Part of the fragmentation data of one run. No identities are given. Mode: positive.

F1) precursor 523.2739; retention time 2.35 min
59.0622 97; 184.0715 43; 235.1446 20; 259.2419 11; 327.1970 14; 331.1527 17; 379.2865 13; 385.3026 16; 403.2134 96; 459.4247 12; 463.2159 18; 463.3079 27; 469.3862 25; 469.4083 25; 469.4170 15; 487.4159 27; 487.4376 17; 505.3611 19; 505.4246 212; 506.3605 33; 506.4232 17; 523.2711 1000

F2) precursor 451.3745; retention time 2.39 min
59.0619 73; 109.1054 79; 133.0979 44; 149.0174 139; 321.2820 136; 335.2630 104; 391.3588 226; 405.3521 153; 405.3863 191; 415.3331 174; 415.3588 609; 433.3634 1000; 434.1554 475

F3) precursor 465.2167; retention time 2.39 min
59.0644 66; 119.0838 101; 193.0988 56; 197.0759 45; 209.1254 47; 220.1252 473; 223.1444 246; 225.0661 89; 235.1480 987; 237.1656 290; 251.1400 51; 281.1094 125; 299.1215 70; 301.1486 47; 313.1354 62; 331.1463 1000; 361.2011 162; 402.3654 104; 403.2591 87; 405.3380 76; 448.3361 68; 465.2229 379

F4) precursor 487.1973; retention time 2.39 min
146.9820 27; 219.0533 82; 307.2444 31; 341.2972 39; 341.3151 26; 353.1172 9; 353.1305 13; 367.2513 9; 367.2703 29; 416.3693 10; 427.2729 15; 434.3860 32; 469.3829 10; 470.3925 20; 487.2017 1000

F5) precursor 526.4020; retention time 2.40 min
86.0971 48; 104.1071 255; 105.1106 87; 124.9992 57; 184.0732 1000; 185.0760 513; 186.0774 361; 343.3085 77; 506.3585 50; 508.3655 943; 524.7013 74

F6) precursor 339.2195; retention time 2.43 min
321.2089 1000; 339.2200 105

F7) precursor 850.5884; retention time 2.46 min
465.2356 111; 487.2824 80; 546.3506 421; 568.3318 60; 850.5869 1000

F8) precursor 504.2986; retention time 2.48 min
321.0293 43; 341.3048 187; 378.1002 72; 443.2560 257; 461.2645 1000; 486.2865 44

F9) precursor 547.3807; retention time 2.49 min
104.1069 81; 342.3073 64; 487.2806 145; 488.2832 1000; 529.4233 50

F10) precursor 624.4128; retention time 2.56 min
59.0614 112; 137.0927 43; 184.0675 25; 184.0799 12; 221.1429 55; 279.1590 61; 504.2922 62; 553.4533 32; 564.3986 22; 571.4385 22; 571.4622 66; 571.4807 22; 589.4313 89; 589.4980 234; 607.4345 147; 607.4995 45; 615.4474 68; 624.4129 1000

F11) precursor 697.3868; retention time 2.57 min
525.1814 57; 581.2428 273; 637.3048 1000

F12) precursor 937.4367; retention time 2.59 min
301.1412 352; 659.2865 922; 937.4379 1000

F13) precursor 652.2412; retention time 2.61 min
184.0699 147; 322.2240 61; 361.1578 52; 579.2026 73; 579.2439 98; 617.4979 67; 635.2852 1000; 635.3127 284

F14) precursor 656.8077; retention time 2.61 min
525.1802 66; 526.1874 44; 527.1816 80; 581.2376 237; 582.2466 108; 583.2471 382; 584.2504 85; 637.3036 790; 638.3068 57; 639.3112 1000; 640.3112 345; 654.3311 118; 656.8084 306

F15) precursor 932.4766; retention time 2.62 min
581.2420 88; 637.3055 1000; 654.3327 590; 932.4896 178

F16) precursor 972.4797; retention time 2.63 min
581.2420 154; 637.3043 1000; 638.3084 190; 654.3310 369; 655.3319 59; 972.4803 299

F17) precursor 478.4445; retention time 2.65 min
88.1125 699; 165.0892 40; 167.9898 82; 285.2336 35; 297.1162 36; 299.2122 36; 418.1987 129; 418.2379 86; 425.3484 195; 443.3397 177; 450.2024 89; 460.3287 135; 461.2875 203; 478.4392 1000

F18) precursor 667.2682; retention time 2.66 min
89.0605 44; 119.0873 42; 133.0869 100; 184.0711 118; 184.0791 66; 313.3027 68; 370.3571 93; 607.3661 72; 607.4409 119; 658.9517 74; 659.2719 525; 659.2932 1000; 660.2864 273

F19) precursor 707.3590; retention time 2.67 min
70.0442 7; 71.0625 172; 184.0705 20; 587.3400 10; 637.2871 11; 637.3167 14; 637.3311 14; 647.3530 11; 656.7721 19; 656.7889 19; 659.2687 11; 671.4211 14; 707.3588 1000

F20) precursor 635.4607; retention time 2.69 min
59.0632 17; 103.0873 9; 337.1966 17; 355.2125 23; 355.2256 23; 357.2190 7; 532.2609 27; 532.2886 13; 553.2550 59; 575.4628 6; 618.3498 6; 618.4245 7; 635.4636 1000

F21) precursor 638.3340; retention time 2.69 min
337.0247 54; 393.0860 53; 525.1790 61; 526.1797 249; 581.2411 140; 582.2452 1000

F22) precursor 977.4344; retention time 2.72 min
340.2109 31; 341.2473 83; 341.2778 23; 447.3707 18; 531.2959 67; 553.2480 69; 619.5050 21; 659.2792 412; 660.2694 18; 660.2913 93; 675.2779 43; 695.3462 33; 917.2595 25; 917.3459 38; 917.5395 63; 917.6802 76; 977.4485 1000

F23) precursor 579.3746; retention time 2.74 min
301.1407 1000; 561.4822 109; 570.9090 57

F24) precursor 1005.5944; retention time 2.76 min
369.2994 1000; 943.3613 43; 943.3765 72; 943.9922 130; 945.4216 87; 945.4884 101; 945.5670 72; 946.5221 58; 974.2262 59; 1005.5995 797

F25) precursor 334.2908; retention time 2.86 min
95.0853 44; 133.1013 42; 179.1411 42; 207.1753 43; 245.2273 184; 253.2512 51; 263.2393 248; 281.2489 1000; 299.2573 244; 317.2689 295; 334.2950 325

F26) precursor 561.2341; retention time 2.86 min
137.1315 5; 279.2266 6; 356.3253 6; 417.3645 6; 419.3863 7; 445.3598 5; 449.3716 7; 463.3730 5; 501.3284 9; 502.2971 24; 525.4570 11; 543.4773 42; 559.4477 15; 561.2352 1000

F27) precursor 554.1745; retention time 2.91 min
207.0314 89; 223.0624 250; 266.9989 170; 281.0515 216; 297.0824 65; 355.0698 667; 371.1012 1000; 519.1378 55; 537.1487 117; 554.1714 256

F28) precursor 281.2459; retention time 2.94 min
149.0229 586; 150.0258 881; 151.0278 1000; 206.0884 60; 207.0921 151; 281.2472 61

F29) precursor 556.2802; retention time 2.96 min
207.0322 81; 209.0285 68; 223.0648 198; 224.0653 80; 225.0606 149; 267.0007 122; 268.0001 68; 268.9964 141; 281.0533 148; 282.0513 76; 283.0486 164; 299.0818 59; 355.0711 266; 356.0744 168; 357.0662 831; 371.1007 415; 372.1025 234; 373.0996 1000; 521.1393 75; 539.1466 160; 539.2523 269

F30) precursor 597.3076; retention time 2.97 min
59.0628 126; 139.1110 18; 189.1759 24; 245.2229 20; 279.2305 36; 281.2460 156; 299.2610 58; 317.2671 90; 317.2855 21; 446.3117 18; 455.1287 23; 526.4653 66; 537.2969 62; 544.4784 33; 544.5012 50; 561.4806 97; 562.4857 317; 579.4937 246; 580.3693 47; 580.5163 72; 595.5266 21; 597.3062 1000

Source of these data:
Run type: pooled QC
Method: reversed-phase LC-MS QTOF positive mode
Data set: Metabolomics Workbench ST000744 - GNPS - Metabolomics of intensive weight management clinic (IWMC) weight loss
